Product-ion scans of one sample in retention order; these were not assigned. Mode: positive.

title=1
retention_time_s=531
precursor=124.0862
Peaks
    124.0845 [1000]
    115.9630 [145]
    116.9723 [95]
    113.9489 [89]
    121.0069 [65]

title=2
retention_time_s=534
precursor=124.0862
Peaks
    124.0856 [1000]
    83.0600 [63]

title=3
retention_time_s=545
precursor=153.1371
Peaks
    153.1354 [1000]
    124.0855 [104]

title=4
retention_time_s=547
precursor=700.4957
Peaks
    184.0723 [1000]
    700.4902 [737]
    698.4800 [85]
    697.2358 [47]
    313.2698 [45]
    455.0156 [42]
    377.0431 [40]
    339.2911 [38]
    492.6564 [38]
    86.0987 [37]
    146.9826 [36]
    645.1608 [35]
    551.8813 [35]
    177.0987 [34]
    561.5275 [34]
    314.2769 [33]
    698.2260 [32]
    149.1318 [31]
    265.1641 [31]
    281.0979 [31]
    586.1136 [31]
    643.2116 [31]

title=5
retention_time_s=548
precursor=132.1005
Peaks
    132.0998 [1000]
    86.0968 [646]
    109.0157 [219]
    97.0099 [151]
    106.0132 [140]
    111.0205 [128]
    98.0047 [87]
    110.0117 [83]
    115.9622 [79]
    90.9725 [42]

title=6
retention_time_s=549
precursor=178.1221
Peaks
    178.1203 [1000]
    119.0504 [258]
    121.9842 [118]
    161.0755 [108]
    135.8179 [75]
    164.0913 [75]
    135.9237 [65]
    159.9410 [54]

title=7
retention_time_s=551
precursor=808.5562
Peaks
    184.0737 [1000]
    667.5212 [214]
    649.5171 [192]
    625.5152 [170]
    627.5315 [159]
    668.5408 [145]
    199.1446 [101]
    623.5113 [78]
    806.5861 [75]
    282.8254 [67]
    128.0632 [65]
    339.2895 [65]
    626.5130 [63]
    805.5394 [63]
    157.1008 [56]
    415.3172 [56]
    131.0888 [55]
    747.4993 [54]
    806.5490 [51]
    337.9634 [50]
    403.7846 [50]
    650.5189 [50]

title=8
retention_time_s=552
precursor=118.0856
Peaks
    118.0851 [1000]
    95.0026 [31]

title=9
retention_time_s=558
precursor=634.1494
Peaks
    634.1468 [1000]
    227.0341 [145]
    631.3998 [113]
    355.0696 [110]
    358.0759 [107]
    356.0669 [105]
    628.2458 [99]
    361.0261 [94]
    433.2494 [91]
    267.9957 [83]
    329.0340 [75]
    229.0218 [72]
    302.0582 [72]
    373.1128 [70]
    632.2600 [70]
    173.0804 [67]
    284.8041 [67]
    299.0884 [67]
    375.1080 [67]
    357.0492 [64]
    396.0754 [64]
    586.0184 [64]

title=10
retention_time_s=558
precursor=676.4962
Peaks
    184.0722 [1000]
    676.4875 [742]
    125.0036 [81]
    364.2621 [77]
    313.2743 [55]
    269.8709 [47]
    85.1119 [46]
    436.2689 [46]
    477.8178 [46]
    186.0737 [44]
    508.2028 [44]
    477.2195 [41]
    523.0001 [37]
    535.4840 [36]
    195.9708 [34]
    266.2864 [34]
    581.7885 [34]
    185.0775 [30]
    280.2747 [30]
    638.0335 [30]

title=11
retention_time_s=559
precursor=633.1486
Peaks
    633.1547 [1000]
    373.1014 [248]
    374.0923 [231]
    224.0670 [112]
    356.0738 [112]
    225.0435 [97]
    507.5520 [97]
    371.0971 [83]
    563.8726 [78]
    301.0567 [73]
    284.0266 [71]
    447.0763 [68]
    95.0821 [61]
    493.2278 [61]
    519.2636 [61]
    85.0976 [58]
    227.0118 [58]
    350.0550 [58]
    357.0728 [58]
    358.0726 [58]
    372.1135 [58]
    293.0966 [56]

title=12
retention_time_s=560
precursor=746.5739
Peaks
    184.0725 [1000]
    746.5734 [208]
    603.5291 [133]
    185.0742 [60]
    604.5488 [40]
    744.5872 [38]
    744.5494 [36]
    114.9854 [33]
    168.8637 [33]
    265.2549 [30]

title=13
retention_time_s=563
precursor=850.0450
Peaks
    807.9992 [1000]
    850.0500 [700]
    184.0732 [266]
    675.9767 [192]
    846.5756 [142]
    651.5345 [130]
    655.9774 [127]
    650.5116 [124]
    809.0003 [124]
    666.5193 [115]
    305.9785 [108]
    245.9362 [105]
    530.3434 [105]
    693.9841 [105]
    784.5767 [105]
    525.3502 [102]
    247.9285 [99]
    183.0659 [96]
    687.3077 [90]
    293.9644 [87]
    482.2814 [87]
    626.0121 [87]

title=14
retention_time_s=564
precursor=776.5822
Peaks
    184.0721 [1000]
    776.5760 [265]
    758.5665 [73]
    185.0787 [60]
    774.5678 [53]
    415.3225 [49]
    637.5447 [34]

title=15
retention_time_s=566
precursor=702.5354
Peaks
    184.0723 [1000]
    313.2757 [126]
    339.2918 [96]
    561.5300 [78]
    390.2750 [59]
    364.2505 [51]
    282.2710 [43]
    185.0766 [38]
    283.2824 [32]

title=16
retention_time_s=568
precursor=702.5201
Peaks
    184.0719 [1000]
    185.0786 [99]
    561.5197 [97]
    313.2706 [74]
    364.2584 [58]
    390.2786 [56]
    339.2858 [52]
    83.0859 [42]
    122.1062 [37]

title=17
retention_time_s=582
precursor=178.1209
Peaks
    178.1221 [1000]
    120.0495 [123]
    134.9988 [123]
    119.0463 [118]

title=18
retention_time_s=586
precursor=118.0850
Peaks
    118.0854 [1000]
    104.9417 [90]

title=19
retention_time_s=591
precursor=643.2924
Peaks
    643.2943 [1000]
    640.9159 [154]
    640.4146 [110]
    623.3091 [60]
    218.1467 [46]
    597.4507 [45]
    309.1696 [44]
    523.6975 [44]
    146.0943 [41]
    640.5575 [41]
    147.0210 [40]
    281.8005 [35]
    403.3081 [32]
    367.1656 [29]
    511.2267 [28]
    99.0801 [27]
    205.1031 [27]
    224.0531 [27]
    424.6894 [27]
    454.1136 [27]
    617.3918 [26]
    332.8957 [24]

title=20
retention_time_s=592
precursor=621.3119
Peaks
    621.3132 [1000]
    509.1836 [422]
    279.1115 [272]
    565.2516 [272]
    335.1783 [251]
    566.2510 [189]
    453.1313 [176]
    87.0438 [150]
    223.0571 [137]
    331.9588 [122]
    280.1203 [106]
    367.2335 [106]
    289.9340 [101]
    619.4222 [96]
    243.1692 [80]
    510.1882 [80]
    493.5244 [78]
    211.0501 [73]
    215.1377 [73]
    242.1928 [73]
    189.0967 [67]
    183.0154 [62]

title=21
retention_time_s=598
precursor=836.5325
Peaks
    184.0726 [1000]
    651.5367 [199]
    695.5055 [185]
    836.5267 [154]
    834.5944 [138]
    652.5410 [115]
    696.5080 [93]
    653.5446 [76]
    655.5625 [75]
    650.5277 [53]
    654.5630 [50]
    833.5838 [45]
    832.5857 [43]
    186.0778 [41]
    283.9977 [38]
    649.5086 [35]
    131.0812 [34]
    117.0721 [32]

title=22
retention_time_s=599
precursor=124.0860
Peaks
    124.0858 [1000]
    82.9442 [41]

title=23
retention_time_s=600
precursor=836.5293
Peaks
    184.0728 [1000]
    651.5325 [193]
    834.5965 [185]
    836.5390 [165]
    652.5380 [127]
    655.5617 [104]
    695.5078 [77]
    833.5878 [66]
    185.0738 [64]
    124.9999 [63]
    146.9781 [56]
    284.0012 [49]
    650.5201 [47]
    653.5521 [45]
    834.5307 [43]
    656.5801 [42]
    832.5813 [41]
    354.2946 [39]
    696.4980 [37]
    577.5162 [36]
    159.1167 [35]
    551.5106 [35]

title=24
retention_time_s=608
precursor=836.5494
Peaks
    184.0727 [1000]
    651.5352 [607]
    834.6096 [291]
    655.5724 [209]
    832.5731 [182]
    652.5325 [161]
    833.5815 [156]
    834.5176 [132]
    653.5471 [114]
    656.5611 [102]
    836.5391 [99]
    146.9794 [96]
    756.5518 [66]
    341.2985 [54]
    159.1138 [51]
    654.5444 [47]
    283.9973 [42]
    649.5315 [38]
    185.0748 [38]
    650.5254 [34]
    119.0865 [32]
    629.4777 [32]

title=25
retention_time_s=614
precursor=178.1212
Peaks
    178.1201 [1000]
    119.0472 [290]
    153.9425 [122]

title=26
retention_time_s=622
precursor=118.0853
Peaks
    118.0847 [1000]
    76.9342 [123]

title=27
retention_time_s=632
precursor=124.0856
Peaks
    124.0861 [1000]
    80.0502 [39]

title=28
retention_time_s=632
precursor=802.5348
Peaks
    184.0724 [1000]
    802.5391 [991]
    619.4718 [323]
    743.4657 [318]
    146.9803 [196]
    86.0961 [156]
    744.4672 [102]
    620.4663 [101]
    476.3190 [73]
    597.4867 [67]
    185.0778 [54]
    163.0125 [49]
    799.5292 [46]
    184.0461 [45]
    598.5023 [43]
    312.2560 [42]
    218.9454 [41]
    504.3288 [41]
    740.4639 [41]
    527.3275 [39]
    117.0641 [36]
    311.2585 [35]

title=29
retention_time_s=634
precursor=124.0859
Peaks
    124.0864 [1000]
    115.9630 [22]

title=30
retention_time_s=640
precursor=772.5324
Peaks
    772.5255 [1000]
    385.2700 [950]
    184.0711 [699]
    388.2599 [410]
    629.5470 [266]
    631.5001 [256]
    770.5721 [256]
    146.9811 [219]
    769.5883 [191]
    768.5892 [151]
    386.2784 [125]
    632.5139 [117]
    133.1004 [112]
    342.3090 [110]
    389.2544 [104]
    508.2860 [100]
    462.3004 [97]
    504.3476 [89]
    770.6734 [89]
    628.5344 [87]
    476.3152 [85]
    478.3329 [82]

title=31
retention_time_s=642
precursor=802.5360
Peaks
    184.0728 [1000]
    802.5406 [581]
    146.9792 [152]
    619.4666 [134]
    743.4581 [133]
    620.4728 [93]
    504.3419 [56]
    125.0002 [55]
    744.4657 [55]
    598.4831 [45]
    147.1202 [44]
    799.6253 [43]
    507.3633 [40]
    799.0338 [40]
    798.5262 [38]
    798.5910 [37]
    800.5661 [36]
    623.4938 [34]
    621.4714 [32]
    621.5002 [31]

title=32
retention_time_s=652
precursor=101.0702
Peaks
    101.0708 [1000]
    98.0063 [83]

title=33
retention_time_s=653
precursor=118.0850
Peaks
    118.0860 [1000]
    113.9444 [45]

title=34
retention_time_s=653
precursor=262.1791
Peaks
    262.1821 [1000]
    248.0967 [147]
    233.9988 [127]
    190.0889 [123]
    220.1665 [93]
    233.9042 [88]
    216.1220 [83]
    245.1846 [74]
    219.0893 [69]

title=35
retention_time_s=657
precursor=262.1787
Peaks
    262.1809 [1000]
    205.0712 [137]
    178.1328 [93]

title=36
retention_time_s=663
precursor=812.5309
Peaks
    184.0724 [1000]
    812.5215 [411]
    810.6025 [210]
    671.4982 [182]
    164.0069 [167]
    627.5353 [166]
    809.5838 [132]
    628.5294 [114]
    808.5847 [98]
    769.4852 [81]
    185.0761 [77]
    672.5082 [60]
    629.5441 [56]
    770.4825 [55]
    120.9643 [52]
    749.5023 [52]
    124.9995 [47]
    809.5002 [47]
    808.4765 [45]
    649.5079 [43]
    146.9817 [42]
    625.5292 [39]

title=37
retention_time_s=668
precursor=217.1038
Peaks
    217.1048 [1000]
    135.0895 [95]
    153.9335 [95]
    149.0838 [84]
    201.1147 [65]
    93.0430 [62]
    200.1390 [58]
    170.0921 [51]

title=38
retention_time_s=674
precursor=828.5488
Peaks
    828.5539 [1000]
    184.0732 [827]
    645.4848 [464]
    769.4749 [266]
    646.4899 [185]
    146.9807 [179]
    86.0975 [137]
    623.4959 [98]
    647.4926 [74]
    760.5850 [67]
    770.4746 [61]
    441.2332 [55]
    771.4995 [55]
    824.6473 [54]
    825.5485 [47]
    647.4414 [46]
    572.3167 [38]
    740.5329 [37]
    161.1402 [36]
    680.9908 [36]
    306.9908 [34]
    624.5410 [34]

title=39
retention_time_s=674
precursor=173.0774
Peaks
    173.0766 [1000]
    131.0811 [91]
    145.1019 [75]
    162.8098 [75]
    162.9023 [48]

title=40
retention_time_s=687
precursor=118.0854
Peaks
    118.0846 [1000]
    76.9307 [68]

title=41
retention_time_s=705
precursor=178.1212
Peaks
    178.1238 [1000]
    123.0908 [45]

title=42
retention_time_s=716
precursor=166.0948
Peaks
    166.0973 [1000]
    124.0890 [505]
    149.0693 [195]
    84.0788 [121]
    163.9780 [104]
    109.0728 [81]
    148.0850 [81]
    125.0902 [78]
    164.0103 [52]

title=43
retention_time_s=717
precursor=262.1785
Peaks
    189.0900 [1000]
    119.0866 [532]
    115.0819 [452]
    256.0204 [371]
    149.0609 [307]

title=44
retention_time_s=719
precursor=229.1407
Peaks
    229.1405 [1000]
    123.0948 [136]
    189.1125 [118]
    130.0845 [107]
    172.0771 [107]
    173.1110 [104]
    188.9634 [104]
    186.9812 [100]
    166.9632 [93]
    142.9923 [86]
    119.9744 [75]
    146.0146 [71]
    118.9658 [68]
    145.9378 [64]

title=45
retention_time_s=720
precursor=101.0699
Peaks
    101.0692 [1000]
    100.0761 [136]
    100.1055 [79]

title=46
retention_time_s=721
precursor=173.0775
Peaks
    173.0791 [1000]
    132.0739 [77]
    133.9246 [74]

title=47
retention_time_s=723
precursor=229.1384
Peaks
    229.1401 [1000]
    186.9788 [161]
    200.9756 [102]
    95.0871 [90]
    130.0867 [82]
    182.9664 [64]
    185.1035 [56]
    210.1590 [54]
    148.0824 [51]
    211.1292 [49]

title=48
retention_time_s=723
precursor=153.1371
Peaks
    153.1370 [1000]
    111.0910 [95]
    111.0691 [57]
    98.0560 [55]
    134.0549 [30]

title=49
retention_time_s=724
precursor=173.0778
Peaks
    173.0765 [1000]
    145.0887 [108]
    95.0776 [84]
    133.9267 [74]
    162.9913 [65]
    131.0819 [50]

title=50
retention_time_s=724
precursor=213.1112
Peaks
    130.0853 [1000]
    213.1093 [402]
    138.0526 [120]
    97.1012 [115]
    131.0880 [105]
    169.0789 [100]
    147.0141 [91]
    170.1869 [53]

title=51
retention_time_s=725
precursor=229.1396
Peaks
    229.1389 [1000]
    148.0865 [143]
    186.9826 [120]
    163.9659 [97]
    119.9705 [83]
    142.9664 [69]
    120.9804 [62]
    137.0975 [58]
    137.9848 [58]
    214.1109 [53]
    189.1130 [48]

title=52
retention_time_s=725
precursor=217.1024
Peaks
    161.9408 [1000]
    97.0678 [971]
    157.0592 [853]
    178.1136 [794]
    149.1338 [706]
    200.1044 [706]
    80.9483 [618]
    174.9580 [618]
    200.0669 [618]
    154.9320 [471]
    169.9519 [441]
    116.9711 [382]

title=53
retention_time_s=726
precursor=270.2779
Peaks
    270.2806 [1000]
    160.1132 [159]
    268.2615 [154]
    227.1467 [145]
    226.2490 [122]
    212.2556 [112]
    187.0220 [107]
    169.1205 [98]
    239.1068 [98]
    139.1471 [84]
    186.1473 [79]
    211.1240 [79]
    179.1396 [75]

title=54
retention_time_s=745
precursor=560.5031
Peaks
    560.5034 [1000]
    557.4973 [31]
    265.1068 [27]
    516.3411 [23]
    462.0784 [21]
    558.5153 [20]
    536.9725 [18]
    381.1388 [14]
    123.0404 [14]
    271.1121 [14]
    545.1470 [14]
    517.3314 [13]
    557.4085 [13]
    136.1253 [13]
    527.3679 [13]
    113.0587 [12]
    397.1531 [12]
    371.1119 [11]
    558.0186 [11]
    281.2819 [11]
    538.1533 [11]
    555.3494 [11]

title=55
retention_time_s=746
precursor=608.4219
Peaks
    608.4212 [1000]
    605.4305 [282]
    588.4521 [108]
    221.0797 [92]
    291.1190 [92]
    605.5105 [92]
    510.4479 [89]
    397.1739 [85]
    593.7316 [85]
    238.9848 [79]
    319.2309 [79]
    373.9417 [79]
    383.0187 [79]
    587.4454 [79]
    604.8354 [79]
    127.1484 [75]
    261.0674 [69]
    308.2866 [69]
    387.1722 [69]
    400.2104 [69]
    193.0859 [66]
    324.3331 [66]

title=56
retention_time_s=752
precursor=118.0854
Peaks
    118.0852 [1000]
    94.9406 [65]

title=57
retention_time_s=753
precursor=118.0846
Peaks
    118.0855 [1000]
    76.9327 [74]

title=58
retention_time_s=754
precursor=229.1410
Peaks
    229.1423 [1000]
    211.1284 [248]
    163.9625 [223]
    186.9807 [150]
    202.2375 [100]
    176.1373 [83]
    201.9679 [83]
    98.1079 [75]
    175.1473 [62]
    183.9704 [60]
    213.1088 [60]
    117.9546 [55]
    145.9553 [55]
    156.0696 [52]
    120.9787 [47]
    133.9725 [47]
    170.1145 [43]
    121.9716 [40]
    210.8949 [35]

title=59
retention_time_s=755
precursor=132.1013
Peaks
    132.0992 [1000]
    86.0933 [243]
    121.9647 [228]
    109.0168 [153]
    88.0031 [134]
    98.0013 [127]
    111.0174 [123]
    87.1024 [119]
    90.0555 [108]
    94.0607 [75]
    130.0834 [52]

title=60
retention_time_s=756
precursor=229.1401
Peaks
    229.1396 [1000]
    145.9533 [173]
    186.9833 [171]
    163.9682 [130]
    211.1215 [125]
    163.0289 [75]
    181.9658 [72]
    189.9787 [67]
    227.2178 [65]
    170.0793 [53]
    190.0947 [53]
    141.9818 [48]
    130.0891 [43]
    204.9914 [43]
    213.1200 [41]
    174.1000 [38]

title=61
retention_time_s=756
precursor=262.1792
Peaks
    262.1816 [1000]
    148.0851 [199]
    237.9983 [171]
    189.0939 [164]
    179.1047 [160]
    137.1016 [135]
    217.0805 [121]
    201.1386 [114]
    193.0937 [100]
    192.8722 [96]
    221.1364 [92]
    230.8949 [89]
    136.0019 [85]
    206.1151 [82]
    174.0999 [75]
    205.0918 [75]
    219.0836 [75]
    243.8807 [71]
    161.0922 [68]

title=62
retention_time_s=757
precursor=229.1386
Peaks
    229.1396 [1000]
    181.9715 [176]
    120.9673 [63]
    163.9679 [63]
    186.9800 [63]
    145.9531 [57]
    167.0584 [57]
    190.0927 [44]
    151.1502 [42]
    211.1269 [36]
    183.9775 [31]

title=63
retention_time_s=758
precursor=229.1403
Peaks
    229.1383 [1000]
    186.9797 [263]
    189.1093 [178]
    184.8934 [88]
    163.9688 [77]
    148.0885 [75]
    190.0921 [67]
    115.9663 [64]
    145.9509 [59]
    163.0825 [57]
    142.9875 [49]
    119.9756 [46]
    227.2523 [28]

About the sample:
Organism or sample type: Mus musculus
MS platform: maXis
Sample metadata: health: autism spectrum disorder model
Title: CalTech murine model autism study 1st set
